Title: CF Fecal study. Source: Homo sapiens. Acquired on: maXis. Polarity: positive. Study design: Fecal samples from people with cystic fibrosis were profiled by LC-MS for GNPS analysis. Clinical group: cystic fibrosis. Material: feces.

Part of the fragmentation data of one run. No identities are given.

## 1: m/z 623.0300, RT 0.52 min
m=125.995 h=0.154 / m=137.043 h=0.163 / m=287.948 h=0.478 / m=289.943 h=0.161 / m=290.922 h=0.209 / m=292.926 h=0.171 / m=329.958 h=0.222 / m=331.954 h=0.187 / m=392.020 h=0.144 / m=393.972 h=0.434 / m=395.963 h=0.139 / m=413.976 h=0.339 / m=414.964 h=0.142 / m=415.968 h=0.161 / m=455.980 h=0.264 / m=457.983 h=0.220 / m=475.996 h=0.529 / m=477.985 h=0.380 / m=540.003 h=0.792 / m=541.006 h=0.209 / m=558.020 h=0.166 / m=623.033 h=1.000.

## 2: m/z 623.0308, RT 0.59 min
m=247.930 h=0.158 / m=267.941 h=0.206 / m=287.946 h=0.144 / m=290.928 h=0.165 / m=291.944 h=0.185 / m=292.922 h=0.187 / m=331.953 h=0.309 / m=351.960 h=0.156 / m=353.955 h=0.235 / m=373.955 h=0.149 / m=393.971 h=0.380 / m=411.979 h=0.234 / m=413.979 h=0.194 / m=415.973 h=0.338 / m=455.989 h=0.310 / m=475.991 h=0.481 / m=477.990 h=0.607 / m=540.004 h=0.803 / m=540.087 h=0.147 / m=541.011 h=0.198 / m=558.012 h=0.644 / m=623.032 h=1.000.

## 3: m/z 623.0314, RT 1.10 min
m=125.990 h=0.109 / m=247.934 h=0.120 / m=269.939 h=0.210 / m=287.949 h=0.138 / m=290.927 h=0.181 / m=291.940 h=0.113 / m=311.949 h=0.143 / m=331.952 h=0.223 / m=351.959 h=0.146 / m=354.936 h=0.167 / m=393.968 h=0.331 / m=395.969 h=0.116 / m=413.978 h=0.229 / m=415.973 h=0.274 / m=455.985 h=0.338 / m=475.993 h=0.414 / m=477.987 h=0.369 / m=478.998 h=0.154 / m=540.005 h=0.895 / m=541.002 h=0.118 / m=558.019 h=0.208 / m=623.029 h=1.000.

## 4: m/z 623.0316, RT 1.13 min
m=125.990 h=0.146 / m=247.932 h=0.096 / m=274.931 h=0.186 / m=289.940 h=0.184 / m=291.937 h=0.136 / m=311.946 h=0.106 / m=329.960 h=0.103 / m=331.952 h=0.202 / m=353.959 h=0.149 / m=373.960 h=0.124 / m=391.977 h=0.120 / m=393.970 h=0.310 / m=395.967 h=0.108 / m=413.976 h=0.241 / m=415.975 h=0.183 / m=455.986 h=0.189 / m=457.981 h=0.114 / m=475.993 h=0.236 / m=477.986 h=0.310 / m=540.004 h=0.889 / m=558.014 h=0.275 / m=623.031 h=1.000.

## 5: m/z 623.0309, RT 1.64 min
m=168.003 h=0.146 / m=268.986 h=0.137 / m=274.930 h=0.158 / m=287.950 h=0.148 / m=289.939 h=0.170 / m=290.927 h=0.199 / m=311.948 h=0.153 / m=331.951 h=0.250 / m=351.960 h=0.208 / m=353.954 h=0.195 / m=371.975 h=0.161 / m=393.970 h=0.443 / m=413.978 h=0.487 / m=415.974 h=0.172 / m=455.987 h=0.272 / m=457.982 h=0.216 / m=475.992 h=0.529 / m=477.989 h=0.339 / m=540.005 h=0.810 / m=541.009 h=0.168 / m=558.012 h=0.499 / m=623.030 h=1.000.

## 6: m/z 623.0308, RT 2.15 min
m=125.994 h=0.117 / m=245.940 h=0.152 / m=247.930 h=0.189 / m=269.936 h=0.216 / m=285.950 h=0.127 / m=287.949 h=0.134 / m=289.942 h=0.230 / m=290.007 h=0.113 / m=331.953 h=0.248 / m=351.959 h=0.124 / m=353.953 h=0.168 / m=393.969 h=0.281 / m=411.977 h=0.119 / m=413.977 h=0.488 / m=415.973 h=0.266 / m=455.987 h=0.245 / m=457.984 h=0.117 / m=475.991 h=0.449 / m=477.992 h=0.349 / m=540.005 h=0.707 / m=558.019 h=0.408 / m=623.029 h=1.000.

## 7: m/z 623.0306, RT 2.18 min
m=206.968 h=0.178 / m=289.945 h=0.182 / m=290.926 h=0.116 / m=311.950 h=0.212 / m=329.960 h=0.150 / m=331.952 h=0.241 / m=349.965 h=0.157 / m=351.956 h=0.222 / m=353.949 h=0.130 / m=393.971 h=0.320 / m=394.968 h=0.116 / m=395.964 h=0.147 / m=413.975 h=0.371 / m=415.971 h=0.261 / m=455.986 h=0.207 / m=475.994 h=0.372 / m=476.977 h=0.113 / m=477.988 h=0.497 / m=540.005 h=0.644 / m=558.019 h=0.339 / m=559.023 h=0.115 / m=623.034 h=1.000.

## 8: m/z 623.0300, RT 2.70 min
m=191.959 h=0.126 / m=245.939 h=0.114 / m=267.940 h=0.139 / m=269.935 h=0.249 / m=289.945 h=0.220 / m=292.924 h=0.116 / m=331.954 h=0.479 / m=350.962 h=0.123 / m=351.963 h=0.209 / m=352.942 h=0.120 / m=391.978 h=0.186 / m=393.970 h=0.376 / m=413.974 h=0.145 / m=415.973 h=0.136 / m=416.957 h=0.135 / m=455.989 h=0.263 / m=475.991 h=0.509 / m=477.987 h=0.630 / m=540.004 h=0.834 / m=541.005 h=0.190 / m=558.016 h=0.301 / m=623.032 h=1.000.

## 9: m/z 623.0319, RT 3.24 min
m=206.969 h=0.145 / m=269.938 h=0.155 / m=287.947 h=0.162 / m=289.941 h=0.422 / m=290.924 h=0.165 / m=292.928 h=0.212 / m=331.951 h=0.339 / m=351.958 h=0.231 / m=352.022 h=0.145 / m=352.938 h=0.148 / m=371.960 h=0.165 / m=393.968 h=0.401 / m=413.977 h=0.340 / m=415.973 h=0.165 / m=416.954 h=0.251 / m=455.984 h=0.417 / m=475.989 h=0.622 / m=477.988 h=0.714 / m=494.002 h=0.208 / m=540.004 h=0.888 / m=558.018 h=0.335 / m=623.031 h=1.000.

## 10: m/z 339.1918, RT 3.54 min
m=120.081 h=0.075 / m=136.074 h=0.164 / m=145.057 h=0.053 / m=157.106 h=0.046 / m=163.082 h=0.087 / m=181.099 h=0.127 / m=182.081 h=0.072 / m=196.096 h=1.000 / m=197.079 h=0.148 / m=197.130 h=0.059 / m=198.080 h=0.048 / m=211.144 h=0.074 / m=224.114 h=0.048 / m=225.118 h=0.080 / m=229.153 h=0.303 / m=247.107 h=0.046 / m=262.095 h=0.047 / m=315.048 h=0.055 / m=320.143 h=0.067 / m=321.184 h=0.069 / m=322.160 h=0.055 / m=339.188 h=0.074.

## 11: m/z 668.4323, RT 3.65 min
m=129.102 h=0.064 / m=133.993 h=0.067 / m=136.073 h=0.099 / m=147.075 h=0.094 / m=169.139 h=0.076 / m=175.083 h=0.067 / m=185.163 h=0.257 / m=207.112 h=0.060 / m=213.159 h=0.344 / m=214.163 h=0.064 / m=227.101 h=0.063 / m=244.128 h=1.000 / m=245.133 h=0.172 / m=326.241 h=0.077 / m=341.188 h=0.072 / m=347.157 h=0.064 / m=366.236 h=0.087 / m=425.315 h=0.094 / m=433.209 h=0.071 / m=548.275 h=0.075 / m=666.339 h=0.094 / m=668.434 h=0.268.

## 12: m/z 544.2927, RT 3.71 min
m=110.073 h=0.110 / m=120.082 h=0.102 / m=129.102 h=0.107 / m=136.074 h=0.163 / m=151.075 h=0.119 / m=159.118 h=0.118 / m=161.131 h=0.337 / m=165.090 h=0.143 / m=187.107 h=0.295 / m=229.153 h=0.239 / m=241.101 h=0.123 / m=255.211 h=0.191 / m=325.161 h=0.187 / m=353.179 h=0.269 / m=398.240 h=0.101 / m=428.320 h=0.138 / m=479.241 h=0.248 / m=508.277 h=0.218 / m=526.282 h=1.000 / m=527.286 h=0.325 / m=528.284 h=0.122 / m=544.289 h=0.277.

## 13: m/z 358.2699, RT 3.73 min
m=142.085 h=0.091 / m=166.087 h=0.057 / m=197.108 h=0.056 / m=199.181 h=1.000 / m=200.182 h=0.117 / m=218.078 h=0.051 / m=227.174 h=0.660 / m=227.213 h=0.059 / m=228.178 h=0.177 / m=231.163 h=0.052 / m=245.188 h=0.128 / m=246.191 h=0.064 / m=279.126 h=0.052 / m=358.271 h=0.110.

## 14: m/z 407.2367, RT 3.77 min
m=120.081 h=0.343 / m=121.087 h=0.108 / m=128.106 h=0.449 / m=136.075 h=0.446 / m=145.084 h=0.111 / m=148.073 h=0.094 / m=196.093 h=0.122 / m=212.128 h=0.089 / m=230.140 h=0.129 / m=241.087 h=0.107 / m=245.186 h=0.150 / m=249.160 h=0.223 / m=274.122 h=0.150 / m=276.129 h=0.103 / m=277.116 h=0.153 / m=277.153 h=0.182 / m=287.197 h=1.000 / m=288.203 h=0.089 / m=295.164 h=0.101 / m=323.195 h=0.153 / m=405.171 h=0.099 / m=407.232 h=0.220.

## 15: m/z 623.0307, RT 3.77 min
m=136.076 h=0.162 / m=274.933 h=0.130 / m=287.945 h=0.135 / m=289.943 h=0.170 / m=290.928 h=0.200 / m=311.944 h=0.182 / m=351.958 h=0.213 / m=352.945 h=0.132 / m=373.964 h=0.171 / m=391.973 h=0.162 / m=393.971 h=0.306 / m=413.977 h=0.153 / m=455.984 h=0.394 / m=457.988 h=0.159 / m=475.996 h=0.253 / m=477.984 h=0.332 / m=494.011 h=0.126 / m=540.005 h=0.745 / m=540.999 h=0.149 / m=558.017 h=0.212 / m=621.350 h=0.134 / m=623.032 h=1.000.

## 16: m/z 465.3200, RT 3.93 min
m=120.083 h=0.130 / m=125.095 h=0.108 / m=126.092 h=0.091 / m=133.088 h=0.082 / m=135.081 h=0.077 / m=137.060 h=0.080 / m=151.073 h=0.095 / m=156.075 h=0.113 / m=159.090 h=0.081 / m=159.116 h=0.115 / m=161.094 h=0.110 / m=169.099 h=0.118 / m=191.105 h=0.113 / m=211.111 h=0.086 / m=227.140 h=0.097 / m=229.162 h=0.085 / m=253.198 h=0.128 / m=279.167 h=0.108 / m=285.182 h=0.087 / m=303.193 h=0.146 / m=446.323 h=0.106 / m=465.319 h=1.000.

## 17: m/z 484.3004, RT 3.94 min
m=110.071 h=0.165 / m=120.078 h=0.070 / m=133.082 h=0.070 / m=156.080 h=0.124 / m=166.086 h=0.094 / m=194.104 h=0.117 / m=203.107 h=0.102 / m=206.104 h=0.105 / m=232.171 h=0.053 / m=243.126 h=0.078 / m=245.185 h=0.064 / m=251.177 h=0.093 / m=273.137 h=0.048 / m=372.234 h=0.055 / m=438.294 h=0.143 / m=451.323 h=0.072 / m=465.261 h=0.090 / m=467.309 h=0.047 / m=481.307 h=0.068 / m=482.240 h=0.046 / m=482.282 h=0.056 / m=484.301 h=1.000.

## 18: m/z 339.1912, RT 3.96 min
m=124.074 h=0.037 / m=126.091 h=0.054 / m=130.061 h=0.022 / m=136.076 h=0.406 / m=137.082 h=0.071 / m=140.105 h=0.034 / m=152.049 h=0.033 / m=164.070 h=1.000 / m=165.074 h=0.117 / m=182.081 h=0.865 / m=183.085 h=0.094 / m=184.084 h=0.030 / m=205.099 h=0.023 / m=214.106 h=0.028 / m=289.152 h=0.024.

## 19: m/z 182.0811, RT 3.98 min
m=141.958 h=0.058 / m=156.139 h=1.000 / m=157.141 h=0.148 / m=159.972 h=0.032 / m=164.070 h=0.069 / m=166.080 h=0.035.

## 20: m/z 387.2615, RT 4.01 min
m=178.120 h=0.111 / m=205.132 h=1.000 / m=206.134 h=0.109 / m=385.223 h=0.022 / m=387.261 h=0.053.

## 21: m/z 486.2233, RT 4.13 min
m=109.048 h=0.073 / m=124.074 h=0.090 / m=138.091 h=0.206 / m=168.065 h=0.166 / m=180.100 h=0.078 / m=182.082 h=0.223 / m=210.114 h=0.093 / m=251.121 h=0.073 / m=272.097 h=0.077 / m=281.126 h=0.078 / m=286.108 h=0.070 / m=289.122 h=0.080 / m=290.121 h=0.073 / m=304.123 h=0.129 / m=327.132 h=0.101 / m=345.145 h=0.436 / m=346.145 h=0.223 / m=349.138 h=1.000 / m=350.141 h=0.240 / m=420.281 h=0.088 / m=484.301 h=0.235 / m=486.222 h=0.129.

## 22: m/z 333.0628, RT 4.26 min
m=126.093 h=0.087 / m=136.075 h=0.048 / m=156.088 h=0.058 / m=210.112 h=0.396 / m=287.164 h=0.057 / m=297.275 h=0.087 / m=333.063 h=1.000.

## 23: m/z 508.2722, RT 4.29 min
m=131.079 h=0.070 / m=136.076 h=0.547 / m=137.083 h=0.084 / m=147.118 h=0.084 / m=161.133 h=0.185 / m=162.134 h=0.112 / m=203.146 h=0.094 / m=255.212 h=0.350 / m=284.135 h=0.086 / m=291.166 h=0.078 / m=353.173 h=0.135 / m=392.296 h=0.093 / m=396.327 h=0.372 / m=410.305 h=0.177 / m=414.335 h=0.173 / m=430.328 h=0.070 / m=490.264 h=0.089 / m=491.261 h=0.073 / m=494.295 h=0.268 / m=495.304 h=0.073 / m=505.359 h=0.069 / m=508.270 h=1.000.

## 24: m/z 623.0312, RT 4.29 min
m=289.152 h=0.059 / m=301.155 h=0.260 / m=329.149 h=0.064 / m=343.165 h=0.326 / m=344.173 h=0.693 / m=345.175 h=0.132 / m=351.959 h=0.069 / m=393.969 h=0.068 / m=455.984 h=0.060 / m=466.234 h=0.080 / m=467.242 h=0.056 / m=468.248 h=1.000 / m=469.251 h=0.244 / m=475.989 h=0.064 / m=477.988 h=0.154 / m=500.275 h=0.062 / m=540.005 h=0.120 / m=558.012 h=0.072 / m=591.315 h=0.072 / m=593.332 h=0.691 / m=594.332 h=0.159 / m=623.029 h=0.192.

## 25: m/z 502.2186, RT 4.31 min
m=124.075 h=0.067 / m=138.091 h=0.131 / m=145.101 h=0.059 / m=166.087 h=0.058 / m=180.100 h=0.105 / m=197.084 h=0.052 / m=215.078 h=0.059 / m=229.097 h=0.112 / m=243.111 h=0.113 / m=261.115 h=0.056 / m=271.110 h=0.061 / m=275.099 h=0.053 / m=285.118 h=0.052 / m=327.133 h=0.053 / m=345.145 h=1.000 / m=346.147 h=0.278 / m=347.123 h=0.064 / m=348.131 h=0.417 / m=349.134 h=0.156 / m=361.139 h=0.064 / m=469.216 h=0.052 / m=470.222 h=0.063.

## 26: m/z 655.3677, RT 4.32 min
m=161.132 h=0.052 / m=169.132 h=0.061 / m=232.114 h=0.052 / m=283.145 h=0.082 / m=331.170 h=0.061 / m=353.171 h=0.062 / m=373.177 h=0.049 / m=438.204 h=0.050 / m=466.232 h=0.217 / m=492.270 h=0.058 / m=498.258 h=1.000 / m=499.260 h=0.357 / m=512.286 h=0.072 / m=570.307 h=0.081 / m=572.310 h=0.097 / m=573.302 h=0.053 / m=591.320 h=0.219 / m=592.323 h=0.086 / m=624.336 h=0.051 / m=652.271 h=0.068 / m=653.274 h=0.061 / m=655.372 h=0.197.

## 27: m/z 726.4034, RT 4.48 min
m=137.058 h=0.044 / m=212.100 h=0.038 / m=229.152 h=0.060 / m=233.151 h=0.043 / m=303.175 h=0.060 / m=424.212 h=0.049 / m=469.261 h=0.056 / m=582.081 h=0.045 / m=724.396 h=0.049 / m=726.406 h=1.000.

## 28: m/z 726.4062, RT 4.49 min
m=159.093 h=0.070 / m=197.128 h=0.033 / m=227.100 h=0.036 / m=295.183 h=0.084 / m=326.170 h=0.041 / m=342.182 h=0.054 / m=343.162 h=0.036 / m=396.211 h=0.043 / m=411.228 h=0.032 / m=428.309 h=0.035 / m=475.213 h=0.046 / m=490.297 h=0.035 / m=602.337 h=0.052 / m=707.251 h=0.052 / m=723.342 h=0.049 / m=726.407 h=1.000.

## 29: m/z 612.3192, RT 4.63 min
m=120.079 h=0.066 / m=161.096 h=0.090 / m=161.133 h=0.189 / m=180.098 h=0.090 / m=255.211 h=0.230 / m=256.216 h=0.065 / m=273.220 h=0.166 / m=287.143 h=0.076 / m=305.187 h=0.093 / m=353.177 h=0.251 / m=383.299 h=0.066 / m=394.312 h=0.088 / m=412.319 h=0.083 / m=414.327 h=0.068 / m=436.315 h=0.068 / m=437.298 h=0.060 / m=454.332 h=0.155 / m=463.256 h=0.081 / m=552.300 h=0.177 / m=553.295 h=0.064 / m=609.322 h=0.063 / m=612.318 h=1.000.

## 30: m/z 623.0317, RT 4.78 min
m=232.917 h=0.151 / m=247.933 h=0.236 / m=248.979 h=0.165 / m=287.948 h=0.210 / m=291.937 h=0.295 / m=331.952 h=0.334 / m=351.956 h=0.400 / m=352.946 h=0.142 / m=353.949 h=0.177 / m=393.971 h=0.378 / m=413.975 h=0.206 / m=415.978 h=0.220 / m=430.216 h=0.142 / m=435.983 h=0.155 / m=455.985 h=0.259 / m=469.256 h=0.203 / m=475.993 h=0.227 / m=477.988 h=0.464 / m=540.004 h=0.681 / m=540.066 h=0.141 / m=558.013 h=0.500 / m=623.034 h=1.000.
